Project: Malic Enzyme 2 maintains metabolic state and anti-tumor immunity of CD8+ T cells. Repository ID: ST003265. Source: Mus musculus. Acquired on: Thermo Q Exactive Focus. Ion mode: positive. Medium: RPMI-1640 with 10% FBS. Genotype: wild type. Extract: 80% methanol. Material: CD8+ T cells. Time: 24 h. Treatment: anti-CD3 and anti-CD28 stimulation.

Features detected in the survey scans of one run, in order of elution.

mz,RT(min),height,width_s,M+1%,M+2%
761.473,15.01,2.0e6,6,-,-
168.963,15.01,1.2e6,9,-,-
741.035,15.01,1.3e5,12,-,-
654.965,15.02,2.1e6,19,-,-
672.997,15.02,2.0e6,23,-,-
268.982,15.02,1.9e6,8,-,-
547.509,15.02,1.6e6,7,-,-
376.967,15.02,1.4e6,10,-,-
563.933,15.02,1.1e6,6,-,-
746.966,15.04,1.0e5,16,32,-
907.939,15.04,1.9e6,11,-,-
745.479,15.04,8.4e5,2,-,-
576.529,15.06,2.0e6,10,-,-
789.991,15.06,1.4e6,6,-,-
187.031,15.06,1.1e6,5,-,-
436.012,15.08,1.2e6,8,-,-
786.958,15.10,1.7e6,31,-,-
802.975,15.10,1.1e6,6,-,-
702.891,15.10,1.0e6,5,-,-
645.936,15.12,2.0e6,6,-,-
740.536,15.12,7.6e5,2,-,-
767.937,15.14,2.3e6,21,-,-
622.951,15.14,2.2e6,36,-,-
704.954,15.14,2.1e6,15,-,-
575.011,15.14,1.5e6,7,-,-
766.491,15.14,1.4e6,6,-,-
187.030,15.14,1.3e6,14,-,-
269.016,15.14,1.2e6,7,-,-
579.928,15.16,2.2e6,13,-,-
556.468,15.16,2.1e6,11,-,-
720.472,15.16,2.0e6,15,-,-
518.015,15.16,1.9e6,17,-,-
742.968,15.16,1.8e6,35,-,-
830.007,15.18,2.3e6,15,-,-
990.487,15.18,2.2e6,10,-,-
715.457,15.18,2.2e6,23,-,-
493.007,15.18,1.5e6,14,-,-
741.982,15.18,1.1e6,2,-,-
613.964,15.20,2.4e6,24,-,-
786.982,15.20,2.3e6,21,-,-
927.027,15.20,2.3e6,21,-,-
551.451,15.20,1.9e6,17,-,-
490.960,15.22,2.1e6,10,-,-
879.462,15.22,2.1e6,19,-,-
929.995,15.22,2.0e6,9,-,-
536.974,15.22,2.0e6,5,-,-
351.015,15.22,1.6e6,17,-,-
764.025,15.22,1.5e6,8,-,-
771.965,15.22,1.2e6,5,-,-
81.333,15.22,8.3e5,5,-,-
977.960,15.23,2.3e6,8,-,-
884.477,15.23,2.2e6,13,-,-
661.932,15.23,2.1e6,9,-,-
268.979,15.23,1.2e6,5,-,-
741.981,15.23,9.0e5,3,-,-
85.889,15.23,8.2e5,7,-,-
626.486,15.25,1.9e6,14,-,-
684.488,15.25,1.8e6,7,-,-
444.943,15.25,1.7e6,5,-,-
575.010,15.25,1.6e6,9,-,-
520.481,15.25,1.4e6,8,-,-
76.777,15.25,1.3e6,13,-,-
825.938,15.25,1.2e6,5,-,-
376.967,15.25,1.1e6,16,-,-
748.949,15.25,1.1e6,2,-,-
84.669,15.25,1.0e6,13,-,-
128.752,15.25,1.0e6,14,-,-
797.459,15.27,2.3e6,28,-,-
831.493,15.27,2.2e6,6,-,-
301.141,15.27,1.8e6,50,-,-
848.494,15.27,1.7e6,7,-,-
72.221,15.27,1.6e6,23,-,-
959.016,15.27,1.5e6,7,-,-
75.557,15.27,1.4e6,9,-,-
96.331,15.27,1.2e6,18,-,-
740.968,15.27,7.0e5,2,-,-
871.993,15.29,2.4e6,13,-,-
602.485,15.29,2.3e6,15,-,-
666.001,15.29,2.3e6,14,-,-
87.220,15.29,2.3e6,31,-,-
713.007,15.29,2.2e6,10,-,-
749.490,15.29,2.2e6,6,-,-
761.473,15.29,2.1e6,14,-,-
556.009,15.29,2.1e6,8,-,-
445.486,15.29,1.8e6,11,-,-
294.964,15.29,1.7e6,21,-,-
102.780,15.29,1.5e6,11,-,-
682.021,15.29,1.4e6,9,-,-
934.968,15.29,1.4e6,8,-,-
754.510,15.29,1.3e6,5,-,-
941.975,15.29,1.2e6,14,-,-
554.972,15.29,1.1e6,5,-,-
81.333,15.29,9.4e5,5,-,-
742.484,15.29,7.6e5,2,-,-
674.455,15.31,2.3e6,9,49,-
965.979,15.31,2.1e6,13,-,-
826.981,15.31,2.0e6,16,-,-
900.973,15.31,2.0e6,21,-,-
790.492,15.31,2.0e6,9,-,-
458.970,15.31,1.8e6,39,-,-
679.471,15.31,1.5e6,10,-,-
745.481,15.31,9.7e5,3,-,-
93.780,15.31,9.7e5,5,-,-
912.956,15.31,8.1e5,5,-,-
859.972,15.33,2.1e6,25,-,-
645.936,15.33,1.9e6,11,-,-
490.959,15.33,1.3e6,6,-,-
739.982,15.33,1.0e6,3,-,-
497.925,15.33,9.4e5,6,-,-
740.970,15.33,6.2e5,2,-,-
972.944,15.35,1.5e6,5,-,-
520.919,15.37,2.2e6,3,-,-
438.916,15.37,2.2e6,5,-,-
521.928,15.37,2.2e6,5,-,-
202.969,15.37,2.1e6,6,-,-
427.944,15.37,2.1e6,6,-,-
458.944,15.37,1.9e6,5,-,-
212.972,15.37,1.8e6,11,-,-
668.894,15.37,1.7e6,5,-,-
750.897,15.37,1.6e6,5,-,-
376.941,15.37,1.6e6,5,-,-
563.933,15.37,1.5e6,5,-,-
809.942,15.37,1.4e6,7,-,-
390.910,15.37,1.1e6,3,-,-
308.933,15.37,1.1e6,3,-,-
532.951,15.37,9.6e5,5,-,-
329.007,15.37,9.1e5,5,-,-
164.995,15.37,8.1e5,6,-,-
107.967,15.37,6.8e5,5,-,-
742.911,15.37,4.9e5,2,-,-
742.883,15.37,3.5e5,2,34,27
741.470,15.37,3.3e5,2,-,-
739.417,15.37,3.3e5,3,-,-
210.956,15.39,2.1e6,5,-,-
504.888,15.39,2.0e6,4,-,-
356.913,15.39,2.0e6,4,-,-
422.885,15.39,1.7e6,4,-,-
144.927,15.39,1.5e6,10,-,-
308.907,15.39,1.5e6,4,-,-
302.974,15.39,1.3e6,6,-,-
228.037,15.39,1.2e6,7,-,-
374.879,15.39,9.5e5,4,-,-
368.945,15.39,7.8e5,6,-,-
360.323,15.39,7.7e5,4,-,-
425.214,15.39,6.0e5,4,-,-
450.948,15.39,5.2e5,4,-,-
340.882,15.41,2.2e6,10,-,-
168.946,15.41,2.0e6,8,-,-
446.846,15.41,1.4e6,5,-,-
266.897,15.41,1.3e6,14,-,-
220.971,15.41,1.1e6,11,-,-
286.943,15.41,5.7e5,7,-,-
506.957,15.41,3.8e5,11,-,-
296.918,15.41,3.5e5,7,-,-
268.029,15.41,3.5e5,5,-,-
549.937,15.41,3.1e5,4,-,-
250.892,15.41,2.4e5,37,-,-
206.055,15.43,2.1e6,12,-,-
380.874,15.43,1.3e6,8,-,-
332.869,15.43,6.8e5,12,-,-
486.839,15.43,5.7e5,7,-,-
138.968,15.43,5.2e5,128,-,-
204.939,15.43,4.2e5,35,-,-
398.840,15.43,4.1e5,11,-,-
217.105,15.43,3.7e5,9,-,-
529.985,15.43,3.4e5,14,-,-
482.823,15.43,2.9e5,10,-,-
522.815,15.43,2.6e5,8,-,-
460.841,15.43,2.4e5,8,-,-
570.847,15.43,2.2e5,7,-,-
240.916,15.43,2.1e5,21,-,-
204.993,15.43,2.1e5,11,-,-
464.883,15.43,1.8e5,10,-,-
588.787,15.43,1.6e5,8,-,-
632.848,15.43,1.4e5,9,-,-
465.852,15.43,1.3e5,11,-,-
165.001,15.43,1.1e5,8,-,-
483.992,15.45,7.3e5,17,14,-
484.976,15.45,4.2e5,20,-,-
85.076,15.45,3.9e5,49,-,-
328.853,15.45,2.0e5,16,-,-
425.859,15.45,2.0e5,16,-,-
359.888,15.45,1.9e5,23,-,-
253.923,15.45,1.6e5,42,-,-
440.829,15.45,1.4e5,26,-,-
480.822,15.45,1.3e5,17,-,-
376.858,15.45,1.3e5,14,-,-
329.316,15.45,1.2e5,68,-,-
606.823,15.45,1.1e5,7,-,-
508.003,15.48,6.2e5,43,-,-
505.961,15.48,1.8e5,19,-,-
356.856,15.48,1.7e5,31,-,-
374.858,15.50,2.0e5,41,-,-
311.882,15.50,1.7e5,32,-,-
310.904,15.50,1.5e5,85,-,-
529.972,15.50,1.5e5,23,-,-
377.854,15.50,1.1e5,17,-,-
997.902,15.52,6.7e5,9,13,-
998.302,15.52,4.5e5,9,-,-
141.113,15.52,2.4e5,131,-,-
